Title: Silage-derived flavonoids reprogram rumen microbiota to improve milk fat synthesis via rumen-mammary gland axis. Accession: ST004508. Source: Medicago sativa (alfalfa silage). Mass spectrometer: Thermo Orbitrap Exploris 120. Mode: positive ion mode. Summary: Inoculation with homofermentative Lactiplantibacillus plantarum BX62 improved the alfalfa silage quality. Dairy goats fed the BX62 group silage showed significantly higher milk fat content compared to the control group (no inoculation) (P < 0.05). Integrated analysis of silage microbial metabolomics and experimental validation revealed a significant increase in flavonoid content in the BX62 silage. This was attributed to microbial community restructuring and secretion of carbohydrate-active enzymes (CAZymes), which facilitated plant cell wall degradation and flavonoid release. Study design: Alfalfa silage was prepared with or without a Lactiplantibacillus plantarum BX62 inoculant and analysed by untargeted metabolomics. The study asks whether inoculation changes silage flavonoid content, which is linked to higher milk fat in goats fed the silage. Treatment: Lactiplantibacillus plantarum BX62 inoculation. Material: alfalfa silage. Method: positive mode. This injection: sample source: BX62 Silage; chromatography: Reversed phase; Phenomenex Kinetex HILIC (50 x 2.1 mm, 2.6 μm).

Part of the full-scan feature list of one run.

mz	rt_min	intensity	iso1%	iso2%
989.4955	3.63	1.7e6	65	-
235.2056	3.63	1.6e6	-	-
133.1011	3.63	1.5e6	-	-
328.2201	3.63	1.3e6	-	-
293.1513	3.64	8.9e6	18	37
237.1847	3.64	8.4e6	15	-
330.2638	3.64	4.7e6	20	-
381.2253	3.64	3.4e6	-	-
301.1064	3.64	3.0e6	23	-
225.1095	3.64	1.3e6	-	-
426.2848	3.64	1.6e6	-	-
515.3122	3.64	1.5e6	46	-
320.1252	3.64	1.4e6	-	-
332.2794	3.65	7.2e6	23	-
314.2688	3.65	6.3e6	21	-
365.1724	3.65	3.1e6	20	-
103.0864	3.65	2.6e6	-	-
313.1990	3.65	1.4e6	-	-
339.2148	3.65	1.4e6	-	-
324.1958	3.65	7.7e6	-	-
424.2847	3.65	2.2e6	-	-
223.1689	3.65	2.1e6	-	-
345.0966	3.65	2.0e6	-	-
390.2638	3.65	1.6e6	-	-
281.1723	3.66	4.6e6	15	-
249.1096	3.66	2.9e6	-	-
390.2495	3.66	1.6e6	-	-
397.2013	3.66	1.3e6	-	-
430.2257	3.67	8.0e6	21	-
348.2749	3.67	4.1e6	-	-
424.2122	3.67	2.2e6	46	-
269.0446	3.67	2.0e6	-	-
450.3786	3.67	1.9e6	31	-
470.3480	3.67	1.6e6	-	-
203.1041	3.67	6.0e6	11	-
843.4371	3.67	4.8e6	42	-
829.4576	3.67	2.7e6	46	-
865.4192	3.67	2.4e6	46	-
340.2822	3.67	1.3e6	-	-
623.1399	3.68	2.3e6	36	-
175.1480	3.69	4.9e6	-	-
216.1010	3.69	3.0e6	-	-
296.2557	3.69	1.7e6	-	-
946.5000	3.69	1.5e6	-	-
349.0739	3.69	1.4e6	-	-
951.4519	3.69	1.4e6	54	-
539.1182	3.69	1.3e6	-	-
82.0650	3.70	7.4e6	-	-
819.4518	3.70	2.4e6	40	-
383.2417	3.70	1.2e6	-	-
414.2310	3.70	4.7e6	-	-
195.1015	3.70	1.7e6	-	-
358.2222	3.70	1.2e6	-	-
315.0864	3.71	4.6e6	21	-
283.0599	3.71	4.1e6	-	-
495.1287	3.71	3.4e6	30	-
797.4693	3.71	1.8e6	53	-
383.1517	3.71	1.7e6	-	-
257.0809	3.71	2.4e6	-	-
378.2498	3.71	1.9e6	-	-
460.2554	3.72	5.3e6	-	-
244.2634	3.72	5.1e6	18	-
353.2196	3.72	4.2e6	-	-
352.2462	3.72	2.4e6	18	-
263.1255	3.72	2.2e6	-	-
621.4361	3.72	2.1e6	30	-
173.1170	3.72	2.0e6	-	-
603.4274	3.72	1.8e6	37	-
323.1273	3.72	1.6e6	-	-
404.2642	3.72	1.4e6	-	-
155.1065	3.72	1.4e6	-	-
149.1324	3.72	1.4e6	-	-
505.3538	3.72	1.3e6	-	-
355.1540	3.73	9.2e6	24	-
213.1484	3.73	5.8e6	14	-
395.1466	3.73	5.0e6	26	-
328.2481	3.73	3.7e6	21	-
723.3707	3.73	3.0e6	48	-
321.2424	3.73	2.9e6	34	-
255.1955	3.73	2.9e6	-	-
303.2316	3.73	2.6e6	-	-
265.2161	3.73	2.5e6	-	-
390.1910	3.73	2.4e6	-	-
426.3214	3.73	1.8e6	39	-
351.2421	3.73	1.8e6	-	-
657.4570	3.73	1.6e6	-	-
646.4319	3.73	1.4e6	50	-
711.3763	3.73	1.4e6	-	-
411.1205	3.73	1.4e6	-	-
247.2054	3.73	1.3e6	-	-
241.1433	3.73	1.3e6	-	-
335.2582	3.73	2.4e6	-	-
602.4051	3.73	2.4e6	-	-
317.1384	3.73	2.4e6	-	-
351.2365	3.73	1.9e6	-	-
439.3569	3.73	1.9e6	32	-
177.1273	3.73	1.7e6	-	-
432.2960	3.73	1.5e6	-	-
434.0904	3.73	1.5e6	-	-
633.3988	3.73	1.5e6	-	-
